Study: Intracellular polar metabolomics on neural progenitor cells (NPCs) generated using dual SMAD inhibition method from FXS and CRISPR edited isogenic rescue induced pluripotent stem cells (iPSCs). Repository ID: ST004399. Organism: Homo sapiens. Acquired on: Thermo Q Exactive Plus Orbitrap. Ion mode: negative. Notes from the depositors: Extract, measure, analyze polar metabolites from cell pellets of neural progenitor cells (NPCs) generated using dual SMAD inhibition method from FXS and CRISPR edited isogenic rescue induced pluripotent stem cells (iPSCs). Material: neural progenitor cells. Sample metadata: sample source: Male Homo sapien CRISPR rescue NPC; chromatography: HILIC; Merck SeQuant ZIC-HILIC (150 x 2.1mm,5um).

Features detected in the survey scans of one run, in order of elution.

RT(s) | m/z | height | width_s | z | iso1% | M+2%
951 | 203.093 | 8.8e4 | 9 | - | - | -
951 | 156.056 | 8.8e4 | 27 | - | - | -
953 | 194.896 | 1.0e5 | 29 | - | - | -
954 | 133.996 | 1.0e5 | 23 | - | - | -
955 | 134.041 | 2.8e5 | 14 | - | - | -
958 | 194.914 | 1.0e5 | 6 | - | - | -
966 | 134.035 | 8.2e5 | 9 | - | - | -
966 | 146.054 | 1.3e5 | 7 | - | - | -
966 | 135.066 | 1.1e5 | 9 | - | - | -
966 | 154.061 | 9.8e4 | 12 | - | - | -
966 | 203.093 | 9.1e4 | 14 | - | - | -
966 | 137.046 | 9.1e4 | 7 | - | - | -
967 | 133.051 | 8.2e5 | 23 | - | - | -
967 | 134.041 | 3.1e5 | 16 | - | - | -
967 | 94.003 | 1.9e5 | 7 | - | - | -
967 | 147.030 | 1.6e5 | 7 | - | - | -
967 | 135.019 | 1.3e5 | 13 | - | - | -
967 | 151.062 | 1.3e5 | 10 | - | - | -
967 | 200.093 | 1.2e5 | 12 | - | - | -
967 | 191.093 | 1.1e5 | 10 | - | - | -
967 | 142.040 | 1.1e5 | 10 | - | - | -
967 | 158.035 | 1.1e5 | 17 | - | - | -
967 | 98.035 | 1.1e5 | 13 | - | - | -
967 | 165.077 | 1.1e5 | 10 | - | - | -
967 | 172.051 | 1.1e5 | 25 | - | - | -
967 | 162.030 | 1.0e5 | 13 | - | - | -
967 | 100.003 | 1.0e5 | 7 | - | - | -
967 | 161.082 | 9.7e4 | 17 | - | - | -
967 | 182.046 | 9.4e4 | 10 | - | - | -
967 | 116.923 | 9.1e4 | 30 | - | - | -
970 | 194.896 | 1.1e5 | 12 | - | - | -
971 | 116.931 | 9.2e4 | 26 | - | - | -
973 | 194.914 | 1.1e5 | 9 | - | - | -
976 | 194.895 | 1.0e5 | 7 | - | - | -
976 | 116.923 | 9.3e4 | 7 | - | - | -
977 | 133.051 | 6.4e5 | 13 | - | - | -
979 | 134.041 | 3.1e5 | 13 | - | - | -
980 | 116.923 | 1.0e5 | 13 | - | - | -
980 | 133.996 | 1.0e5 | 25 | - | - | -
983 | 133.050 | 6.7e5 | 9 | - | - | -
983 | 203.093 | 9.4e4 | 10 | - | - | -
